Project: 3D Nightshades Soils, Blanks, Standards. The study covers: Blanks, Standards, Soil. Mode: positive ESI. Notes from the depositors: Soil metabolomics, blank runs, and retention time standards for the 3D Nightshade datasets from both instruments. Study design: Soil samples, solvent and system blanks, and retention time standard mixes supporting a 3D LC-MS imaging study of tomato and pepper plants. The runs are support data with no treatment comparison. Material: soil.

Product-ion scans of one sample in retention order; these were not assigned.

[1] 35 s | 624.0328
622.0284 | 100
540.0051 | 17
477.9877 | 9
558.0179 | 5
393.9695 | 4

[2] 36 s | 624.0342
622.0295 | 100
540.0045 | 15
477.9877 | 9
558.0170 | 6
393.9679 | 5
475.9943 | 5

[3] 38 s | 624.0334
622.0290 | 100
540.0040 | 13
477.9890 | 6
393.9696 | 5
475.9934 | 5
558.0162 | 4

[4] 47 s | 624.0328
622.0291 | 100
540.0051 | 14
477.9880 | 5
558.0168 | 4

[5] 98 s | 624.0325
622.0290 | 100
540.0038 | 13
558.0151 | 8
477.9875 | 6

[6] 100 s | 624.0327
622.0295 | 100
540.0048 | 17
477.9869 | 8
558.0150 | 7
393.9706 | 5
475.9931 | 5

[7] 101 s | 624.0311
622.0290 | 100
540.0050 | 14
477.9879 | 7
558.0153 | 6
393.9682 | 4

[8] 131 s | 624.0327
622.0284 | 100
540.0047 | 17
477.9885 | 7
558.0148 | 6
393.9684 | 4

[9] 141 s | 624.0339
622.0278 | 100
540.0050 | 14
477.9872 | 6
558.0149 | 5

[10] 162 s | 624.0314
622.0292 | 100
540.0041 | 17
477.9886 | 5
558.0149 | 4

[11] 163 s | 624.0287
622.0290 | 100
540.0042 | 14
477.9875 | 8
558.0145 | 7
393.9694 | 4

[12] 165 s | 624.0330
622.0283 | 100
540.0057 | 12
477.9875 | 7
558.0153 | 5
393.9702 | 4

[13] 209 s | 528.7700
528.7693 | 100
519.7625 | 17
457.2043 | 12
416.3517 | 10
520.2618 | 5
457.7054 | 5
145.0486 | 4
447.7417 | 4
417.3546 | 3
462.7449 | 3
520.7620 | 3
458.1946 | 3
255.2052 | 3
479.1363 | 3

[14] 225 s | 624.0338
622.0283 | 100
540.0041 | 15
477.9874 | 7
393.9689 | 4
558.0151 | 4

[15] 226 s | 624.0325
622.0289 | 100
540.0031 | 17
477.9896 | 7
558.0146 | 6
393.9708 | 4
455.9871 | 4

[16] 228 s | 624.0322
622.0295 | 100
540.0047 | 16
477.9897 | 10
558.0162 | 5
393.9703 | 5
455.9868 | 4

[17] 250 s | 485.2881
412.2859 | 100
337.2525 | 82
413.2812 | 46
470.2872 | 36
338.2583 | 36
430.2937 | 35
319.2403 | 33
448.3046 | 26
158.0847 | 24

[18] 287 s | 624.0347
622.0289 | 100
540.0057 | 15
477.9883 | 5
558.0162 | 5
455.9839 | 5

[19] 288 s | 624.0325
622.0291 | 100
540.0054 | 16
477.9903 | 7
558.0141 | 5

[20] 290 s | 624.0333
622.0297 | 100
540.0045 | 18
477.9880 | 6
558.0172 | 5
475.9927 | 4

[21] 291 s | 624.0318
622.0293 | 100
540.0042 | 19
477.9861 | 9
558.0141 | 6
475.9901 | 5
393.9706 | 5
455.9886 | 4

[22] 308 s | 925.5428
437.1920 | 100
438.1953 | 25
922.0070 | 15
923.0135 | 8
439.1996 | 6

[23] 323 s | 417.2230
417.2248 | 100
359.2168 | 11
119.0842 | 5

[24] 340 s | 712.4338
712.4305 | 100
133.0859 | 16
271.1529 | 12
287.1464 | 11
166.0901 | 10
613.3369 | 9
657.3697 | 9
188.1007 | 8
375.1989 | 8
199.0933 | 7
144.0760 | 7
479.2546 | 7
569.3152 | 7
273.1344 | 7
229.1083 | 7
259.1121 | 7
221.1360 | 7
171.0653 | 6
481.2651 | 6
701.3942 | 6
200.1052 | 6
102.0676 | 6

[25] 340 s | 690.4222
690.4169 | 100
133.0867 | 26
613.3365 | 17
177.1107 | 15
144.0760 | 11
287.1461 | 10
199.0941 | 9
569.3124 | 8
147.0778 | 8
166.0913 | 8
525.2836 | 8
217.1551 | 7
200.0993 | 7
271.1506 | 7
657.3665 | 7
183.0983 | 6
124.0800 | 6
463.2473 | 6
155.0668 | 6
214.1207 | 6
218.1625 | 6
331.1717 | 6

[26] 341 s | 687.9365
133.0859 | 100
657.3592 | 98
177.1117 | 69
144.0787 | 69
166.0896 | 61
217.1561 | 57
287.1435 | 55
525.2903 | 50
613.3369 | 50
569.3143 | 47
215.0921 | 37
171.0627 | 36
437.2333 | 34
191.1022 | 33
481.2618 | 33
139.0729 | 32
221.1366 | 32
199.0961 | 28
271.1508 | 27
232.1289 | 26
111.0399 | 26
331.1778 | 26

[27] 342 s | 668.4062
668.4022 | 100
133.0850 | 16
144.0759 | 12
525.2885 | 11
199.0920 | 10
569.3169 | 10
243.1182 | 10
613.3322 | 9
127.0358 | 9
177.1098 | 8
331.1712 | 8
614.3438 | 8
215.0899 | 7
156.0779 | 7
437.2335 | 6
657.3613 | 6
217.1564 | 6
359.2081 | 6
271.1531 | 6
230.1122 | 6
315.1725 | 6
147.0824 | 6

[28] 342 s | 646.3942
646.3883 | 100
133.0858 | 14
525.2875 | 9
199.0941 | 9
147.0809 | 8
569.3112 | 7
613.3358 | 7
243.1213 | 7
177.1095 | 6
188.1028 | 6
437.2384 | 6
127.0369 | 5
477.2729 | 5
375.1971 | 5
271.1474 | 5
643.8781 | 5
481.2580 | 4
171.0658 | 4
259.1169 | 4
185.0803 | 4
186.0854 | 4
111.0395 | 4

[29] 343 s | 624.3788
622.0289 | 100
624.3737 | 23
540.0043 | 16
477.9875 | 7
455.9869 | 7
558.0147 | 6
475.9923 | 5
393.9678 | 4

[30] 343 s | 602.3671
602.3618 | 100
133.0855 | 20
287.1442 | 8
243.1187 | 8
171.0616 | 7
217.1617 | 7
525.2831 | 7
481.2659 | 7
526.2851 | 6
146.0936 | 6
419.2219 | 5
177.1126 | 5
375.1992 | 5
570.3181 | 5
200.1024 | 5
155.0603 | 5
569.3115 | 5
331.1729 | 4
188.0655 | 4

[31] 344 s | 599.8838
133.0853 | 100
144.0772 | 92
525.2850 | 65
569.3132 | 62
188.1008 | 61
199.0950 | 58
166.0875 | 53
215.0911 | 52
481.2673 | 43
156.0726 | 42
419.2174 | 37
177.1105 | 35
565.3328 | 35
147.0782 | 35
507.2799 | 33
463.2493 | 30

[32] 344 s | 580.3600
525.2847 | 100
133.0873 | 90
166.0891 | 89
144.0798 | 82
481.2600 | 71
569.3232 | 66
217.1545 | 64
349.1842 | 61
177.1106 | 56
419.2257 | 54
261.1280 | 53
393.2120 | 50
287.1471 | 48
155.0707 | 48

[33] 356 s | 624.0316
622.0282 | 100
540.0034 | 14
477.9903 | 6
475.9926 | 4
558.0157 | 4

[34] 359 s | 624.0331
622.0290 | 100
540.0053 | 18
558.0170 | 8
477.9889 | 7
393.9707 | 6
475.9907 | 6
331.9540 | 4
541.0031 | 4

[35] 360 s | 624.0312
622.0292 | 100
540.0068 | 15
477.9862 | 6
558.0180 | 6
393.9694 | 5

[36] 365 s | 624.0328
622.0286 | 100
540.0059 | 17
558.0126 | 7
477.9893 | 6
475.9930 | 5
413.9763 | 4
541.0117 | 4

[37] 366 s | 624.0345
622.0287 | 100
540.0056 | 20
558.0168 | 7
477.9884 | 6
475.9954 | 6
393.9706 | 5
455.9870 | 5

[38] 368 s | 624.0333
622.0297 | 100
540.0056 | 14
558.0138 | 7
477.9892 | 5
455.9854 | 4

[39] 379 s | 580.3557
580.3500 | 100
166.0910 | 16
235.1681 | 12
221.1362 | 12
133.0863 | 11
177.1092 | 7
121.0654 | 7
102.0674 | 7
146.0939 | 7
135.0798 | 5
144.0756 | 5

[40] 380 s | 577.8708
133.0856 | 100
235.1684 | 77
144.0762 | 65
165.0919 | 59
121.0664 | 56
147.0807 | 42
166.0910 | 38
209.1192 | 38
155.1026 | 37
210.1143 | 37
205.1534 | 35
236.1701 | 35
271.1470 | 33

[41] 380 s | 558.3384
558.3369 | 100
144.0753 | 7
166.0891 | 5
232.1272 | 4
191.1427 | 4
555.8422 | 4
375.1990 | 4
477.2804 | 4
121.0642 | 4
243.1184 | 4
188.1031 | 4
133.0864 | 3
165.0880 | 3
556.3341 | 3
147.0784 | 3
177.1112 | 3
205.1555 | 3
521.3054 | 3

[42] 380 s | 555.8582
133.0862 | 100
165.0918 | 73
188.1017 | 69
144.0779 | 67
477.2805 | 55
177.1114 | 53
149.0943 | 41
235.1679 | 37
147.0778 | 36
191.1432 | 34
121.0628 | 29
521.3019 | 29
553.3572 | 29
166.0925 | 28
309.1911 | 26
209.1136 | 24
433.2503 | 24
221.1421 | 23
155.1027 | 22

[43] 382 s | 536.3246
536.3234 | 100
133.0830 | 5
121.0637 | 5
177.1116 | 5
166.0880 | 5
144.0770 | 4
477.2773 | 4
533.3185 | 4
147.0824 | 4
191.1417 | 3
271.1495 | 3
165.0898 | 3
501.2881 | 3
135.0812 | 3
521.3106 | 3
419.2256 | 2
534.3199 | 2
209.1172 | 2
305.2453 | 2
375.1982 | 2
478.2805 | 2
533.8119 | 2

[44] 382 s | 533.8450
144.0770 | 100
121.0647 | 96
133.0858 | 83
177.1114 | 78
235.1682 | 63
166.0901 | 55
165.0924 | 51
191.1413 | 47
232.1237 | 41
204.1054 | 39
521.3077 | 30
477.2837 | 29
184.0748 | 26
122.0671 | 26
199.0915 | 25
209.1197 | 23
493.3282 | 23
102.0690 | 21
331.1753 | 21
433.2526 | 21
135.0829 | 21
455.2455 | 19

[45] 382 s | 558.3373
558.3374 | 100
166.0880 | 6
147.0810 | 6
144.0767 | 5
217.1575 | 5
165.0909 | 5
243.1234 | 5
210.1188 | 5
523.7999 | 4
188.1055 | 4
555.3224 | 4
133.0879 | 4

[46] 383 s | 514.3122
514.3114 | 100
121.0644 | 9
133.0855 | 7
144.0769 | 5
166.0905 | 4
165.0918 | 4
221.1419 | 3
511.8108 | 3
147.0819 | 3
124.0836 | 3
177.1122 | 3
204.1010 | 3
191.1434 | 3
188.1001 | 3
511.2957 | 2
479.7824 | 2
309.1938 | 2
375.1957 | 2
451.2318 | 2
235.1695 | 2
477.2846 | 2
102.0689 | 2

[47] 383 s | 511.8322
121.0647 | 100
165.0899 | 89
166.0893 | 88
133.0851 | 72
147.0776 | 62
191.1433 | 62
177.1121 | 60
144.0739 | 55
451.2297 | 51
188.1039 | 37
226.1234 | 35
221.1359 | 31
305.2462 | 29
509.3302 | 29
235.1702 | 29
248.1244 | 26
199.1249 | 25
495.2552 | 24
407.1998 | 24
232.1306 | 23
271.1473 | 23
331.1757 | 23

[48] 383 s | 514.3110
514.3104 | 100
144.0767 | 10
121.0633 | 7
133.0860 | 5
165.0926 | 5
147.0786 | 4
433.2458 | 3
166.0906 | 3
188.1017 | 3
191.1413 | 3
254.1409 | 3
210.1103 | 3
177.1112 | 3
479.2691 | 2
511.8040 | 2
511.3039 | 2
221.1388 | 2
235.1689 | 2
271.1449 | 2
305.2449 | 2
248.1283 | 2
375.1949 | 2

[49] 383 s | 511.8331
133.0853 | 100
177.1097 | 80
144.0758 | 74
121.0630 | 68
165.0908 | 63
166.0902 | 55
147.0787 | 51
122.0691 | 45
134.0878 | 39
191.1409 | 35
188.1033 | 34
481.2564 | 30
209.1214 | 29
451.2289 | 29
477.2825 | 29
221.1414 | 27
433.2530 | 27
217.1586 | 25
210.1150 | 24
232.1289 | 24
509.3353 | 24
178.1096 | 23

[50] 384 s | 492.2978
492.2974 | 100
121.0652 | 5
133.0881 | 5
210.1183 | 5
166.0951 | 4
144.0757 | 4
147.0807 | 4
165.0915 | 4
177.1120 | 4
489.7902 | 3
457.7617 | 2
235.1730 | 2

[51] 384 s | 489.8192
235.1690 | 100
133.0857 | 82
121.0639 | 82
165.0907 | 81
147.0806 | 72
177.1107 | 57
144.0797 | 54
166.0921 | 54
178.1157 | 48
124.0819 | 47
191.1390 | 46
119.0845 | 44
481.2580 | 43
221.1356 | 40
433.2522 | 36
305.2486 | 32
188.1046 | 30

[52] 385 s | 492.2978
492.2970 | 100
121.0651 | 12
489.7897 | 7
177.1118 | 6
489.2908 | 6
133.0875 | 5
147.0805 | 5
457.2576 | 4
144.0780 | 4
477.2771 | 4
265.1595 | 3
165.0889 | 3
235.1713 | 3
433.2522 | 3
191.1388 | 3
210.1165 | 3
232.1331 | 3
188.1017 | 3

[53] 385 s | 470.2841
470.2853 | 100
121.0653 | 6
467.7730 | 6
177.1115 | 5
166.0922 | 4
435.2469 | 4
133.0859 | 3
468.2808 | 3
385.1713 | 3
467.2777 | 3
468.7703 | 3
199.1239 | 3
433.2568 | 2

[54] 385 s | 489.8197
133.0855 | 100
177.1115 | 75
144.0770 | 63
121.0635 | 57
165.0915 | 54
188.1024 | 53
166.0930 | 46
204.1018 | 40
481.2579 | 39
235.1649 | 38
191.1432 | 36
433.2591 | 35
457.2523 | 32
135.0795 | 29
442.2234 | 29

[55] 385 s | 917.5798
917.5812 | 100
657.9797 | 1

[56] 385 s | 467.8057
165.0913 | 100
121.0630 | 73
133.0848 | 73
389.2162 | 64
177.1149 | 52
149.0952 | 52
144.0784 | 50
191.1409 | 48
235.1684 | 38

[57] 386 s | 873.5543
873.5548 | 100
147.0801 | 1
331.1704 | 1
257.1370 | 1
243.1177 | 1
347.1599 | 1
287.1424 | 1
177.1108 | 1
419.2271 | 1
133.0869 | 1
306.2517 | 1
235.1675 | 1

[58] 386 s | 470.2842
470.2818 | 100
121.0650 | 9
467.2783 | 8
165.0895 | 6

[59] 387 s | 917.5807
917.5797 | 100
829.5353 | 4
161.1293 | 4
551.3000 | 4

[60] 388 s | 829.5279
829.5278 | 100
551.2996 | 1
271.1519 | 1
331.1777 | 1
375.1979 | 1
463.2515 | 1
567.2947 | 1
235.1710 | 1
287.1426 | 1
133.0849 | 1
191.1384 | 1
479.2371 | 1
214.1164 | 1
147.0794 | 1
192.1446 | 1
391.1827 | 1
435.2136 | 1
